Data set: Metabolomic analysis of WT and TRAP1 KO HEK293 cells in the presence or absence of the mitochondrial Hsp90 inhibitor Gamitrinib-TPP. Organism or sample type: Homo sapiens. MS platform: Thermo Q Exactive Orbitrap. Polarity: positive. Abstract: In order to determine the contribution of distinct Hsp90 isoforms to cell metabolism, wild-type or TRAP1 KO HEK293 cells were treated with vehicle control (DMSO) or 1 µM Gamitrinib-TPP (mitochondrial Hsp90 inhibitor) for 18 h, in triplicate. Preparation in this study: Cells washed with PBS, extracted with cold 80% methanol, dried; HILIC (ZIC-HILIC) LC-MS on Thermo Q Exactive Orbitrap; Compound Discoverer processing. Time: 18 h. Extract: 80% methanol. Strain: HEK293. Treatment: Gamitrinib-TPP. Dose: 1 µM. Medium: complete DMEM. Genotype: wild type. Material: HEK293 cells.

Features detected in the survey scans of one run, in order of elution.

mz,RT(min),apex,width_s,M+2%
306.075,15.30,3.0e4,18,-
356.957,15.30,2.6e4,24,-
284.889,15.35,2.6e4,83,-
262.907,15.37,1.9e5,86,-
362.985,15.37,2.3e4,57,-
506.814,15.37,2.1e4,78,-
322.873,15.39,3.6e4,79,-
366.881,15.39,2.7e4,82,-
251.160,15.43,8.0e4,28,-
189.135,15.43,4.9e4,30,-
278.881,15.43,3.8e4,84,-
384.967,15.43,2.2e4,33,-
341.003,15.43,2.1e4,54,-
162.132,15.57,2.3e4,28,-
418.862,15.57,1.7e4,61,-
360.858,15.59,2.0e4,79,-
424.102,15.61,7.7e4,14,-
402.876,15.61,2.0e4,80,-
163.108,15.61,1.9e4,72,-
344.049,15.61,1.9e4,13,-
328.075,15.63,1.4e5,14,-
306.093,15.63,1.3e5,13,-
404.865,15.63,3.9e4,84,-
326.888,15.63,3.2e4,82,-
446.084,15.63,2.4e4,13,-
380.894,15.63,1.7e4,117,-
263.087,15.63,1.7e4,14,-
340.884,15.65,7.4e4,82,-
204.923,15.65,1.7e4,88,-
261.952,15.68,5.1e4,82,-
482.842,15.68,1.8e4,70,-
298.903,15.72,3.4e4,83,-
236.899,15.72,3.1e4,247,-
183.975,15.76,1.9e5,91,-
220.925,15.76,1.8e5,246,-
158.922,15.76,9.3e4,249,-
358.030,15.76,2.9e4,25,-
341.918,15.76,2.2e4,86,-
324.899,15.76,1.8e4,84,-
346.881,15.76,1.8e4,91,-
300.892,15.78,1.1e5,86,-
106.046,15.85,1.8e4,360,-
487.213,15.85,1.8e4,24,-
307.059,15.87,2.4e4,18,-
545.982,15.89,3.8e4,21,-
287.948,15.89,1.8e4,83,-
563.978,15.92,4.1e4,22,-
261.121,15.92,3.0e4,87,-
259.961,15.92,2.0e4,93,-
414.876,15.92,1.7e4,62,-
144.102,15.94,4.0e4,388,-
237.144,15.94,3.2e4,37,-
246.181,15.96,3.7e4,25,-
523.998,15.98,1.7e5,24,-
424.858,16.00,2.0e4,68,-
484.053,16.05,3.4e4,13,-
392.130,16.09,1.7e4,12,-
598.068,16.16,1.1e5,16,-
204.033,16.16,1.8e4,30,-
405.009,16.18,3.4e4,17,-
251.041,16.18,3.4e4,33,-
422.036,16.18,2.9e4,14,-
625.006,16.18,2.6e4,16,-
603.024,16.20,5.0e4,16,-
252.034,16.22,2.3e4,25,-
147.106,16.25,4.0e4,8,-
186.022,16.25,1.8e4,26,-
294.002,16.29,6.9e4,24,-
147.107,16.29,6.2e4,9,-
142.123,16.29,5.8e4,438,-
175.144,16.29,1.7e4,37,-
391.979,16.29,1.7e4,28,-
130.081,16.31,1.8e4,9,-
272.020,16.33,8.3e4,26,-
431.012,16.33,2.7e4,28,-
345.049,16.36,3.7e4,28,-
425.015,16.36,3.5e4,32,-
147.118,16.38,1.1e5,17,-
147.108,16.38,9.9e4,12,-
130.090,16.38,3.1e4,18,-
293.218,16.38,2.4e4,16,-
103.087,16.40,1.7e5,344,-
148.110,16.40,1.3e5,24,-
102.091,16.40,1.1e5,78,-
158.165,16.40,1.1e5,238,-
101.107,16.40,1.7e4,21,-
129.102,16.42,2.7e5,25,-
146.165,16.42,1.9e5,76,-
267.071,16.42,5.3e4,29,-
99.092,16.42,3.4e4,28,-
446.997,16.42,2.9e4,32,-
297.041,16.42,1.7e4,33,-
84.081,16.44,2.5e5,33,-
327.080,16.44,4.7e4,26,-
229.103,16.44,4.3e4,29,-
273.080,16.44,3.9e4,30,-
358.200,16.44,3.2e4,21,-
207.051,16.44,2.7e4,29,-
483.005,16.44,2.3e4,28,-
267.059,16.44,2.3e4,29,-
